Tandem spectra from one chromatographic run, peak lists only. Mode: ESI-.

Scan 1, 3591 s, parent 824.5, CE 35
mz            norm. int.
---------------------------
762.2         6
764.3         100
765.3         29

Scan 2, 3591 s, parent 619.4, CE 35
mz            norm. int.
---------------------------
348.7         7
376.9         7
438.0         23
441.1         6
461.1         7
462.9         8
464.9         9
483.8         22
484.6         8
489.3         13
518.0         6
524.8         21
534.2         7
551.5         100
552.5         16
553.7         8
556.2         21
560.1         20
562.0         17
562.9         8
570.6         7
572.0         18
572.6         20
573.7         71
590.5         7
600.2         6
601.5         7
617.0         9

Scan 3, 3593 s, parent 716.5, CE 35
mz            norm. int.
---------------------------
255.3         31
256.2         5
281.2         100
282.2         10
452.2         14
670.9         8

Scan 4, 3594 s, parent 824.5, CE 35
mz            norm. int.
---------------------------
762.3         6
764.2         100
765.3         29

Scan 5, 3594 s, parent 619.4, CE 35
mz            norm. int.
---------------------------
306.0         16
350.4         60
354.0         19
354.8         15
377.0         14
377.8         15
415.7         27
423.2         16
434.1         19
473.3         56
482.0         56
483.9         17
531.0         15
536.8         13
544.8         26
550.0         51
550.7         53
551.8         99
552.5         51
558.2         15
571.9         73
573.3         100
574.0         61
575.4         34
576.3         62
599.4         41
601.8         23
617.0         14

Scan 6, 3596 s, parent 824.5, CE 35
mz            norm. int.
---------------------------
762.3         6
764.3         100
765.4         28

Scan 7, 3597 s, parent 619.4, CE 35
mz            norm. int.
---------------------------
287.0         12
295.4         7
354.2         9
375.2         8
378.7         9
398.1         8
409.1         9
447.4         17
484.0         22
505.1         7
506.1         12
523.2         10
530.4         17
540.2         11
544.8         9
551.7         39
552.5         28
571.7         36
573.1         42
573.8         100
574.8         12
578.1         7
578.9         13
583.9         14
585.0         8
595.4         10
596.8         12
611.8         23

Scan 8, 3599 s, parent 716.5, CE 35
mz            norm. int.
---------------------------
255.2         32
256.2         5
281.2         100
282.2         14
452.1         20
649.2         5
671.0         8

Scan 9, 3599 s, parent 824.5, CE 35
mz            norm. int.
---------------------------
762.4         4
764.3         100
765.4         29

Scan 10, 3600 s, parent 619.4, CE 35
mz            norm. int.
---------------------------
221.1         21
309.0         20
317.1         14
336.1         19
354.0         22
397.2         14
432.3         10
474.4         16
512.1         16
528.1         17
531.1         37
549.6         18
551.0         42
551.9         52
552.7         41
560.4         25
561.2         10
571.4         14
573.0         69
574.1         100
575.2         16
576.4         23
590.3         15
592.2         16
600.0         12
600.9         15
603.2         14
611.4         20

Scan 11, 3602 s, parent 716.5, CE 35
mz            norm. int.
---------------------------
255.2         26
281.2         100
282.3         12
452.3         17
649.2         6
671.1         9

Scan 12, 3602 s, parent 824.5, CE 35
mz            norm. int.
---------------------------
762.3         5
764.3         100
765.4         31

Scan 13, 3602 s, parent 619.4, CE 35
mz            norm. int.
---------------------------
221.0         28
271.3         12
350.3         36
391.2         19
392.2         14
405.7         22
437.0         18
473.4         14
514.6         18
516.8         18
527.1         23
529.3         15
532.6         18
535.0         26
539.1         11
550.0         37
550.8         80
552.0         12
560.4         12
571.5         35
573.1         100
574.1         27
577.1         23
587.3         22
595.6         15
599.3         16
600.1         11
602.3         12

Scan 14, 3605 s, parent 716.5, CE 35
mz            norm. int.
---------------------------
255.2         32
256.2         5
281.2         100
282.2         9
452.2         14
671.0         8

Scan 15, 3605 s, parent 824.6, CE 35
mz            norm. int.
---------------------------
762.3         6
764.3         100
765.3         29

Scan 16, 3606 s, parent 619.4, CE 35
mz            norm. int.
---------------------------
211.4         12
221.0         18
303.1         10
350.3         17
354.2         9
374.3         17
391.7         10
409.2         11
438.0         10
475.3         16
477.0         9
482.4         24
483.3         30
483.9         12
520.2         11
524.6         17
537.4         15
543.2         38
551.3         40
551.9         30
572.7         10
573.8         100
575.6         17
583.4         13
591.2         17
600.8         29
601.7         14
603.1         9

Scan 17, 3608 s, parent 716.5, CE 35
mz            norm. int.
---------------------------
255.2         28
281.2         100
282.2         14
452.2         14
671.0         8

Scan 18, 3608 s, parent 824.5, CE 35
mz            norm. int.
---------------------------
762.3         6
764.3         100
765.3         31

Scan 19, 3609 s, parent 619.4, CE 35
mz            norm. int.
---------------------------
243.6         34
304.7         21
308.0         50
311.1         27
342.8         45
361.2         22
391.1         27
456.1         22
464.9         24
466.8         53
479.1         25
483.0         65
488.3         19
491.4         22
538.4         42
550.7         100
551.3         55
557.3         22
566.2         22
571.9         60
572.8         59
573.9         74
574.7         40
575.7         39
586.1         24
592.0         54
600.3         26
601.0         27

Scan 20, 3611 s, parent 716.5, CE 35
mz            norm. int.
---------------------------
255.1         35
256.2         6
279.0         5
281.2         100
282.3         13
452.2         13
473.3         4
670.9         10
672.2         4

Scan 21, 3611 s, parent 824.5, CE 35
mz            norm. int.
---------------------------
762.3         6
764.3         100
765.3         28

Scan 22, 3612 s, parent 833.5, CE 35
mz            norm. int.
---------------------------
241.1         14
255.3         32
256.2         7
279.1         11
297.1         9
391.1         48
392.2         9
415.0         6
553.2         100
554.2         21
571.1         24
575.2         9
577.4         15
589.9         5
591.7         5
599.3         49
600.4         13
764.3         4
772.4         7
773.3         4
786.9         10
788.1         6

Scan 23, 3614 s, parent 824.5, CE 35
mz            norm. int.
---------------------------
762.3         7
764.2         100
765.4         25

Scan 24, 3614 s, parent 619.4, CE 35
mz            norm. int.
---------------------------
311.1         11
350.1         14
355.1         9
392.3         27
418.7         16
458.2         10
462.9         13
468.0         10
473.1         14
483.9         46
497.0         21
529.2         9
535.1         11
550.8         13
551.4         15
552.2         18
553.1         15
558.3         14
563.0         10
572.5         19
573.6         100
574.7         31
583.3         8
598.1         9
599.9         24
601.2         18
602.5         10
617.5         9

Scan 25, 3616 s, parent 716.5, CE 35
mz            norm. int.
---------------------------
255.2         25
281.2         100
282.3         12
452.3         14
671.0         9

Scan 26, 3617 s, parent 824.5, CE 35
mz            norm. int.
---------------------------
762.3         4
764.3         100
765.3         28

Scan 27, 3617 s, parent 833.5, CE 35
mz            norm. int.
---------------------------
241.0         18
255.2         39
256.3         8
279.2         12
297.1         26
391.1         70
392.2         5
415.1         6
553.2         100
554.3         29
571.2         22
572.2         5
576.7         6
577.4         11
578.3         5
590.0         8
592.0         4
599.4         45
600.4         14
766.2         5
772.5         5
773.5         7
786.8         12
789.3         6

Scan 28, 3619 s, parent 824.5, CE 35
mz            norm. int.
---------------------------
762.3         5
764.3         100
765.4         30

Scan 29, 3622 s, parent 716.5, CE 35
mz            norm. int.
---------------------------
255.2         26
256.2         6
281.2         100
282.2         8
452.2         12
671.1         7

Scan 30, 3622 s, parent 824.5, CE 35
mz            norm. int.
---------------------------
762.3         8
764.3         100
765.4         31

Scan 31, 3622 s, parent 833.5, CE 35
mz            norm. int.
---------------------------
241.0         9
255.2         47
256.2         5
277.3         4
279.2         16
297.1         19
391.2         59
392.1         5
415.2         6
553.2         100
554.3         14
571.3         21
572.2         5
575.2         8
577.4         18
591.9         6
599.3         41
600.3         12
772.4         11
773.8         6
786.8         5

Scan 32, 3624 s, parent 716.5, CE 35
mz            norm. int.
---------------------------
255.2         31
279.3         4
281.2         100
282.3         10
452.2         16
473.2         4
671.0         7

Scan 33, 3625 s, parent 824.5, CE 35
mz            norm. int.
---------------------------
762.3         6
764.2         100
765.4         30

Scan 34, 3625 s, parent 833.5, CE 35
mz            norm. int.
---------------------------
241.0         20
255.3         51
256.2         6
277.2         5
278.3         4
279.2         13
297.0         12
391.1         80
392.1         14
415.1         8
553.2         100
554.3         33
571.3         42
572.3         8
575.2         10
577.3         20
578.3         7
592.1         6
599.4         56
600.2         14
772.5         15
785.7         6
786.7         13

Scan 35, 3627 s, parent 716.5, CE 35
mz            norm. int.
---------------------------
255.2         33
281.1         100
282.2         11
452.2         14
478.1         5
671.0         7

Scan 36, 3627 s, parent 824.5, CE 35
mz            norm. int.
---------------------------
762.3         5
764.2         100
765.3         28

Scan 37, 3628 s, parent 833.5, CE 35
mz            norm. int.
---------------------------
241.0         11
255.3         39
277.2         6
279.2         14
297.1         15
391.1         48
392.1         7
413.2         5
415.2         8
553.2         100
554.2         24
571.3         18
572.2         5
575.2         9
577.3         12
578.3         7
589.9         5
599.3         33
600.4         12
772.4         10
773.5         4
786.0         4
786.8         4

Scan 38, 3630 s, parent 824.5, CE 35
mz            norm. int.
---------------------------
762.3         7
763.7         13
764.3         100
765.3         27

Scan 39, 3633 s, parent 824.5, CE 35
mz            norm. int.
---------------------------
762.3         8
764.3         100
765.4         24

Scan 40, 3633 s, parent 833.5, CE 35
mz            norm. int.
---------------------------
241.1         19
255.2         51
279.2         15
297.1         14
391.2         59
392.3         10
413.1         7
415.2         4
553.2         100
554.3         35
571.3         22
572.5         7
575.3         6
577.3         14
590.0         6
590.9         4
599.3         45
600.3         7
765.3         5
766.4         5
772.4         10
773.5         5
775.1         4

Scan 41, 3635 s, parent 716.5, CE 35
mz            norm. int.
---------------------------
255.2         31
281.2         100
282.1         12
452.2         16
671.3         5

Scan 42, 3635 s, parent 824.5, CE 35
mz            norm. int.
---------------------------
762.2         5
763.6         8
764.3         100
765.3         25

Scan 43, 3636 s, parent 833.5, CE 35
mz            norm. int.
---------------------------
241.1         22
255.3         35
256.2         6
279.2         13
297.1         10
391.1         61
392.2         6
415.2         5
553.2         100
554.2         23
571.2         24
572.2         7
575.3         8
577.3         15
589.9         5
591.8         4
595.3         4
599.2         38
600.2         15
765.7         4
772.5         13
786.1         9
787.3         6

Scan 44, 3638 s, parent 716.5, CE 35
mz            norm. int.
---------------------------
255.3         29
281.2         100
282.2         13
452.2         17
671.0         8

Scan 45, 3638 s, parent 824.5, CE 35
mz            norm. int.
---------------------------
762.4         6
764.3         100
765.3         29

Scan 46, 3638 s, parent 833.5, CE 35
mz            norm. int.
---------------------------
241.0         18
255.2         30
279.2         22
296.9         18
391.1         65
392.1         8
415.2         7
553.1         100
554.2         25
571.3         13
572.3         5
575.2         9
577.3         9
578.3         4
599.4         31
600.3         10
772.4         6
773.8         6
787.0         5
813.5         5

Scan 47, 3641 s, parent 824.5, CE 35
mz            norm. int.
---------------------------
764.3         100
765.3         24

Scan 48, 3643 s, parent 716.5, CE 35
mz            norm. int.
---------------------------
255.2         25
256.2         6
281.2         100
282.2         12
452.3         18
473.3         5
671.0         5

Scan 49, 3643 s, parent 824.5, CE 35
mz            norm. int.
---------------------------
762.4         6
763.6         11
764.3         100
765.4         26

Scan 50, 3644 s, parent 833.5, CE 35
mz            norm. int.
---------------------------
241.0         21
255.2         53
256.3         7
277.1         6
279.3         21
297.0         15
391.1         81
392.2         13
415.2         6
553.2         100
554.2         35
571.4         34
572.5         5
575.2         12
576.3         5
577.2         25
590.0         6
591.8         5
599.3         45
600.3         11
765.5         4
772.5         5
773.3         4
786.3         6

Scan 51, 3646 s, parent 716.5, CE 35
mz            norm. int.
---------------------------
255.2         28
256.3         6
281.2         100
282.3         11
452.2         12
473.3         4
671.0         7
